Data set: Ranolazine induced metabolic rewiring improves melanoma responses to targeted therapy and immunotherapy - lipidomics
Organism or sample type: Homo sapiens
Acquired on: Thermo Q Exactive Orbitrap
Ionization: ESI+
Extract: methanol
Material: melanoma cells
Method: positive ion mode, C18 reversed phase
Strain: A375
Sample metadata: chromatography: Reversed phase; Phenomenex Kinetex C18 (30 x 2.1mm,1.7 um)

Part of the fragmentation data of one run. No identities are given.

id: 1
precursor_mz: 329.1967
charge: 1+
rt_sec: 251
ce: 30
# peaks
52.0737(52)
53.0798(56)
90.8698(61)
98.9852(78)
102.1279(100)
125.0175(57)
183.9729(59)
283.0312(66)
END

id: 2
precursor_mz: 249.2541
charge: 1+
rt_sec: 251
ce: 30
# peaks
86.0971(5)
118.1230(41)
132.1385(100)
END

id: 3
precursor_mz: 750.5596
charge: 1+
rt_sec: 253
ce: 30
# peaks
64.8362(5)
88.1128(100)
92.1017(9)
107.0978(5)
128.4590(6)
END

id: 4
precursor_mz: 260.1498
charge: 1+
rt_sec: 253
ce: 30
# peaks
64.8902(33)
92.1014(100)
123.0806(43)
137.1637(32)
179.1078(37)
END

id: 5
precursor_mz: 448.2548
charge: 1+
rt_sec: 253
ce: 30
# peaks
51.2692(18)
70.7570(20)
82.2577(20)
88.1127(100)
209.1181(28)
243.3856(21)
END

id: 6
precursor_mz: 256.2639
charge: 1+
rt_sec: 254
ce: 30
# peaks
50.0194(7)
56.9876(9)
88.0768(11)
256.2633(100)
END

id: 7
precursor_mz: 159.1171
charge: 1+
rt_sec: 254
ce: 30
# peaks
81.0705(13)
92.1021(18)
95.9044(11)
98.9846(18)
99.0447(25)
99.0808(15)
118.1229(19)
131.0854(12)
144.0931(11)
159.1170(100)
END

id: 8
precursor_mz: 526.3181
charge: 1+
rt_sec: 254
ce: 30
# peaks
51.9830(23)
88.1128(100)
92.1023(61)
135.0809(45)
137.0658(30)
209.1183(38)
229.1732(33)
242.1525(32)
421.1297(30)
457.2621(30)
END

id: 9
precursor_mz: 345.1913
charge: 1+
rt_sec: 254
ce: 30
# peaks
82.9446(42)
92.1044(100)
129.9609(56)
144.0915(50)
184.2352(57)
END

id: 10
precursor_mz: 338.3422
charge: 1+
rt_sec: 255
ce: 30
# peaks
71.0863(59)
81.0705(70)
83.0864(96)
92.1033(89)
95.0862(54)
97.1017(88)
100.0761(49)
111.0806(59)
303.3068(71)
338.3414(100)
END

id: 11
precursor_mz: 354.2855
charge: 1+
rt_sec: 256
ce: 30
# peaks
59.0501(33)
73.0348(26)
79.0330(22)
92.1016(38)
92.1074(21)
103.0758(100)
206.0578(24)
239.2324(28)
END

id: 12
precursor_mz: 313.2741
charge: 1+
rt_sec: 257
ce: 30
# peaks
57.0708(48)
69.0710(64)
81.0701(34)
91.0548(100)
92.1016(77)
95.0863(63)
109.1015(66)
113.0605(37)
185.0967(67)
313.2732(57)
END

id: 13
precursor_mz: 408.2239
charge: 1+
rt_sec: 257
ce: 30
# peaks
63.4133(40)
69.4088(46)
84.7212(46)
92.1037(100)
92.4552(50)
121.9175(43)
132.2534(45)
137.0499(45)
187.2974(48)
END

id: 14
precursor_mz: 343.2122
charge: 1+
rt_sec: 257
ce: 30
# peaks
84.0654(15)
109.1023(20)
240.2319(100)
330.7002(16)
END

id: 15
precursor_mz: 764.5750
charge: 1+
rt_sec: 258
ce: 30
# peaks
92.1014(10)
102.1283(100)
393.4246(6)
495.6875(7)
END

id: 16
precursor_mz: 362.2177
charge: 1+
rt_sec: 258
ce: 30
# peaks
92.1045(100)
97.0655(66)
101.0348(54)
107.9086(56)
231.7861(57)
355.7172(65)
END

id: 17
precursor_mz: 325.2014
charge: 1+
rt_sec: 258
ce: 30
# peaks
60.9320(68)
63.0756(60)
81.0705(67)
86.9852(60)
92.1053(62)
121.1019(93)
123.0807(100)
169.0859(71)
194.8604(60)
END

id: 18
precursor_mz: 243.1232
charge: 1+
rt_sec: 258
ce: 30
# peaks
79.0841(33)
92.1033(68)
95.0862(37)
97.0653(100)
98.0595(34)
115.0758(52)
131.9815(30)
137.0965(42)
167.0111(33)
END

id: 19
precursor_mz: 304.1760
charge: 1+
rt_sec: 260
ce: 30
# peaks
91.0548(29)
92.1013(100)
115.9201(27)
116.9991(24)
END

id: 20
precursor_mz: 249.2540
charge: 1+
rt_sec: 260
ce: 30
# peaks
86.0972(4)
118.1230(38)
132.1385(100)
END

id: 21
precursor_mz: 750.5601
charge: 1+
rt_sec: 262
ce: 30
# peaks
73.9324(4)
88.1127(100)
92.1047(7)
446.0359(5)
473.6846(5)
715.8237(6)
END

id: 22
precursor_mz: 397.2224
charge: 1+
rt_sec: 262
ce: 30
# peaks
54.0653(70)
80.9066(79)
84.0261(95)
109.1014(100)
351.9981(93)
387.9265(93)
END

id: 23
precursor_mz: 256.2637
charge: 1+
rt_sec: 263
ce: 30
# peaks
98.1080(19)
121.1011(17)
187.0372(17)
256.2634(100)
END

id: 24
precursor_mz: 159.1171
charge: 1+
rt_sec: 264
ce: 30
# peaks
74.0607(10)
81.0704(10)
98.9847(27)
99.0445(26)
99.0809(18)
116.9863(12)
118.1231(37)
131.0855(16)
144.0932(18)
159.1172(100)
END

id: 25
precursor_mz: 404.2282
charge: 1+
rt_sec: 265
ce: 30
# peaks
56.0240(30)
88.1127(100)
119.0391(42)
136.9654(42)
170.8520(45)
279.3462(37)
399.0772(40)
END

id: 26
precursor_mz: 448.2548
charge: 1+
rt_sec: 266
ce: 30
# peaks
88.1128(100)
92.1042(45)
121.1208(25)
135.0809(28)
150.1174(24)
169.0872(26)
END

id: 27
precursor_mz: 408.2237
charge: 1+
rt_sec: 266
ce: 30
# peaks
70.9474(30)
73.0577(23)
88.1126(42)
92.1041(100)
343.7661(29)
END

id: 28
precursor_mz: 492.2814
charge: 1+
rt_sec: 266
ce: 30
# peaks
50.9843(29)
88.1131(73)
92.1007(48)
92.1055(55)
102.1281(100)
150.1844(40)
336.3723(43)
346.9933(40)
END

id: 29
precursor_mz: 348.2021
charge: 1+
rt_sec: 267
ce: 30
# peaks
51.9444(29)
59.9469(27)
60.9027(25)
92.1030(67)
109.0650(42)
109.1021(35)
169.0862(100)
225.9316(39)
260.1891(35)
END

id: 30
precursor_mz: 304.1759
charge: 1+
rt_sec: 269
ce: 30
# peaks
58.3143(69)
60.9998(80)
69.8564(79)
77.5528(87)
77.7866(79)
123.0814(91)
170.6780(100)
END

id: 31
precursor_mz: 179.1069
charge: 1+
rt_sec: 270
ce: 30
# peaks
59.0500(15)
95.0861(17)
109.1017(13)
119.0861(18)
121.0653(22)
121.1015(32)
133.1013(19)
137.0963(100)
161.0964(26)
179.1060(87)
END

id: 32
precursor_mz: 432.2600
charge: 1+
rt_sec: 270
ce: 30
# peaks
53.5691(15)
56.3500(17)
59.0615(18)
60.5303(14)
88.1129(100)
101.2450(15)
102.1281(17)
149.3718(16)
295.6061(18)
END

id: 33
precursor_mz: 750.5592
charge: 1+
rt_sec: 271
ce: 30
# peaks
83.8978(5)
88.1128(100)
92.1034(13)
430.3885(6)
553.5726(6)
714.9087(6)
END

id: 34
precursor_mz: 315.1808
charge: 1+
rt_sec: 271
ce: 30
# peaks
87.0555(34)
88.1127(100)
178.0140(50)
187.1123(41)
246.2340(36)
END

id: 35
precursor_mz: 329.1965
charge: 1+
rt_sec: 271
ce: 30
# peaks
71.0137(59)
98.9848(80)
102.1284(100)
212.9454(78)
306.3284(69)
END

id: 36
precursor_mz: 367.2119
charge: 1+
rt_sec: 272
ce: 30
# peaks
71.9517(67)
105.9211(73)
123.0810(100)
131.0607(84)
197.0593(78)
END

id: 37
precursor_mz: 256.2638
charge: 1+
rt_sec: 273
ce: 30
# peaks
66.0924(10)
134.9718(12)
145.8767(12)
199.1634(12)
256.2634(100)
END

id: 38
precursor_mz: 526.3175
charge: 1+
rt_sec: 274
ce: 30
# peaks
88.1129(100)
89.0605(33)
92.1038(61)
102.1283(49)
135.0809(73)
135.1338(32)
171.8157(33)
178.0376(33)
209.1187(32)
488.0272(35)
END

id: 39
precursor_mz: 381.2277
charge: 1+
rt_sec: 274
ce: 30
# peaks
87.8738(39)
92.1034(100)
99.0810(55)
109.1018(40)
149.0006(39)
165.0898(42)
165.9846(43)
228.8099(40)
254.2434(41)
262.7678(49)
END

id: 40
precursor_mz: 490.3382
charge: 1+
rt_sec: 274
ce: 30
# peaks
88.1130(100)
95.9289(16)
102.1285(19)
214.7842(17)
END

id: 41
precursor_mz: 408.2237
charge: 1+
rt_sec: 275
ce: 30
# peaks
92.1031(100)
97.0655(59)
248.1909(38)
292.2724(41)
END

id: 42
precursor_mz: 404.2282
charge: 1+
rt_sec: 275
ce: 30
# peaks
66.9304(38)
88.1126(100)
110.9237(41)
273.0441(46)
340.0682(45)
398.0169(50)
END

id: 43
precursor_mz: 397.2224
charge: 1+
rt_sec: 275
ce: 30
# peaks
59.0612(92)
84.0385(60)
95.1023(63)
155.9335(69)
183.1826(62)
199.0571(66)
283.0341(100)
387.6862(77)
END

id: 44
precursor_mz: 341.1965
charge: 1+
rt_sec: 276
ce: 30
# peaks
69.0707(83)
92.1033(100)
95.0857(76)
97.0655(90)
97.1017(77)
99.0448(74)
109.1014(99)
137.0965(73)
263.2349(78)
297.3374(83)
END

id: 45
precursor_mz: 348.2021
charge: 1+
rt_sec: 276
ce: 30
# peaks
83.0420(51)
92.1027(94)
99.9363(50)
113.0599(55)
159.9827(48)
169.0865(100)
240.0044(52)
END

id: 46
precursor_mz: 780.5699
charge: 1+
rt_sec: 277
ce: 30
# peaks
92.1002(24)
92.1053(37)
118.1229(100)
150.8756(15)
183.0675(16)
306.0825(17)
377.2099(18)
442.7747(17)
715.2214(18)
720.7300(20)
END

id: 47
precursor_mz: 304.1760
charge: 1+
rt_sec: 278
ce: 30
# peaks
53.9142(64)
69.8883(74)
205.7914(100)
258.8903(95)
END

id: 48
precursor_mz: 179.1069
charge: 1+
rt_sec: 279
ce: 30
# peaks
59.0500(16)
93.0705(18)
95.0863(20)
109.1015(18)
119.0856(16)
121.1017(46)
133.1018(25)
137.0963(100)
161.0963(25)
179.1062(96)
END

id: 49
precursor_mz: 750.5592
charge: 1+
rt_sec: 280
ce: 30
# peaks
76.9297(5)
88.1128(100)
92.1003(6)
92.1050(9)
269.1566(5)
338.3428(5)
511.5174(5)
END

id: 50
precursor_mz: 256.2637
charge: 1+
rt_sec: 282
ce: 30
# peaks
98.0614(14)
197.9462(14)
256.2631(100)
END

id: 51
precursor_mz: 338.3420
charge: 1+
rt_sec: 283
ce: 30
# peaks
69.0706(53)
83.0863(96)
92.1020(80)
95.0862(52)
97.1018(100)
107.0873(47)
121.1017(46)
303.3030(52)
321.3145(80)
338.3412(76)
END

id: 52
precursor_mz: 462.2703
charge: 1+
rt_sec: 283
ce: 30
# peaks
88.1128(100)
102.1285(51)
127.8256(34)
196.0270(28)
269.9452(30)
298.8559(28)
END

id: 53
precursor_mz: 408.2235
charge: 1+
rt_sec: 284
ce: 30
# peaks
92.1019(100)
247.2627(73)
334.1469(82)
343.2633(76)
END

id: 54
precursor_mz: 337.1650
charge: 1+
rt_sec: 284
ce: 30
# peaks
55.8938(59)
55.9374(58)
69.0706(80)
92.1034(100)
109.1020(99)
184.7843(74)
213.1186(67)
END

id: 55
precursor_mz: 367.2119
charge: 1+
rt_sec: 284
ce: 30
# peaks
63.9302(48)
92.1023(100)
123.0814(95)
153.8383(62)
247.0019(75)
249.1098(63)
278.8830(73)
END

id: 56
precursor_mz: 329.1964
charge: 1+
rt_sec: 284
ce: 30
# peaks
77.9183(49)
82.9075(52)
92.1029(100)
98.9848(93)
102.1283(85)
137.1182(73)
END

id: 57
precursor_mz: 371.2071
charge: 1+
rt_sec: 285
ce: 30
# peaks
59.0615(45)
73.0474(53)
76.9271(43)
91.0582(50)
111.0447(68)
129.0552(82)
268.2627(100)
283.0300(50)
285.0110(47)
355.0784(45)
END

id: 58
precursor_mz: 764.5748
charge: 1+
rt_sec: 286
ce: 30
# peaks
92.1017(12)
102.1283(100)
151.8660(13)
209.1755(15)
493.3773(16)
498.3132(16)
586.1430(15)
END

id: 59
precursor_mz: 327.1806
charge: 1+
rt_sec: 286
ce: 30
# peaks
66.9628(36)
75.5022(35)
75.8713(38)
77.7215(32)
81.4278(35)
85.2498(37)
87.3022(40)
92.1010(62)
98.9846(100)
END

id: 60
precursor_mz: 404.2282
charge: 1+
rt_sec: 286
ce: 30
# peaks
68.9615(62)
86.1193(65)
88.1132(100)
218.0169(56)
244.1837(77)
251.8798(63)
278.1848(61)
283.0350(88)
END

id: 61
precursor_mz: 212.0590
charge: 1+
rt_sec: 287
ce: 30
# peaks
50.0089(7)
52.0832(7)
54.9319(7)
89.0344(8)
92.1026(11)
100.0763(25)
103.0588(7)
212.0588(100)
END

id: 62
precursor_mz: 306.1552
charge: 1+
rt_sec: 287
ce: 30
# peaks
63.1250(67)
69.6641(74)
83.8088(94)
92.1046(100)
101.1527(76)
118.7568(79)
133.3891(92)
178.1487(86)
210.5070(90)
243.0142(92)
END

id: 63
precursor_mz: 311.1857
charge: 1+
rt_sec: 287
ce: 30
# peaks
109.1020(91)
123.0810(100)
188.8990(74)
283.0205(97)
END

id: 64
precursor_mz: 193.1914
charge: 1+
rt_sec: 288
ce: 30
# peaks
118.1230(100)
151.1120(9)
END

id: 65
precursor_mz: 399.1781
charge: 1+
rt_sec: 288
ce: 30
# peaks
59.0614(25)
66.0272(24)
92.1006(37)
92.1056(32)
112.8988(29)
155.8440(30)
399.1774(100)
END

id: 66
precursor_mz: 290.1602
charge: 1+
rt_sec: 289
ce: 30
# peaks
92.1038(22)
93.0191(18)
101.0602(36)
106.8588(19)
127.0753(26)
130.8431(19)
169.0866(91)
183.9831(20)
187.9768(41)
205.9881(100)
END

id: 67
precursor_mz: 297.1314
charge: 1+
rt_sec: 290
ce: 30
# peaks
53.9772(50)
56.0535(52)
74.0876(53)
90.9722(55)
96.9347(60)
107.9500(58)
109.1016(59)
187.2168(60)
204.8654(67)
297.1282(100)
END

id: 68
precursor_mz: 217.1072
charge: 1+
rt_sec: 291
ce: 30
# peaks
80.9587(11)
87.8645(11)
98.8657(10)
111.0442(31)
131.8894(11)
155.0704(36)
173.0810(35)
217.1046(100)
END

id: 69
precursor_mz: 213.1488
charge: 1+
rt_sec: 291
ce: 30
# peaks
71.0202(54)
71.0496(56)
84.0195(63)
92.1018(87)
93.0706(75)
101.8935(65)
196.1337(100)
END

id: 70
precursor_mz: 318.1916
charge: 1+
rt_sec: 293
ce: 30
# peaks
103.8711(80)
130.1713(84)
201.8668(88)
212.9453(91)
218.1972(84)
257.8632(100)
END

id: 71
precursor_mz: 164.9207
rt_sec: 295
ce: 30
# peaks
62.9825(44)
92.1035(47)
95.0861(29)
109.1015(44)
123.0807(90)
147.0805(40)
164.9203(100)
END

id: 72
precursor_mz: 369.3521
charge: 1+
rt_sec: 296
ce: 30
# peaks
88.8759(77)
92.1050(100)
116.1576(83)
139.0350(77)
201.1998(85)
END

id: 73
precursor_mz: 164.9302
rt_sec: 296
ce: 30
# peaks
62.9826(32)
86.0512(11)
109.1019(19)
119.0861(13)
123.0806(31)
137.0968(11)
137.1072(10)
140.8454(11)
142.0347(18)
164.9311(100)
END

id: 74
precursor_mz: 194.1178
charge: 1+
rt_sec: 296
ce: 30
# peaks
50.0576(12)
62.0787(13)
92.1044(19)
135.0450(13)
194.1171(100)
END

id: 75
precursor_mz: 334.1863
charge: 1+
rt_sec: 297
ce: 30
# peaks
52.9768(78)
56.8935(80)
182.0612(100)
330.2101(100)
END

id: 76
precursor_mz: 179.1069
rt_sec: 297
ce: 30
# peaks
65.8881(29)
76.9776(33)
95.0864(41)
109.1018(40)
133.1019(45)
137.0961(87)
161.1329(53)
179.1062(100)
END

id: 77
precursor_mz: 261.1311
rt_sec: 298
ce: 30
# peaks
86.8793(19)
143.1060(20)
249.7713(20)
261.1307(100)
END

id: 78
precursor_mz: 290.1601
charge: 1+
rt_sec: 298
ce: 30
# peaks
58.0499(91)
86.9856(99)
92.1052(97)
167.1069(100)
END

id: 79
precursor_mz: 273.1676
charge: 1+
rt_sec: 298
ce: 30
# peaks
58.0795(16)
59.0238(16)
61.9460(16)
64.0366(14)
230.7757(20)
273.1654(100)
END

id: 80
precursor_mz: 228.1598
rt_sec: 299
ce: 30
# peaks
58.9538(25)
71.8994(38)
178.8706(36)
228.1592(100)
END

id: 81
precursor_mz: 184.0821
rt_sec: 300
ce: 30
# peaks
86.0970(54)
101.0087(40)
119.0196(100)
125.0001(48)
126.1670(23)
137.0297(28)
142.0348(40)
142.9489(29)
166.1231(36)
END
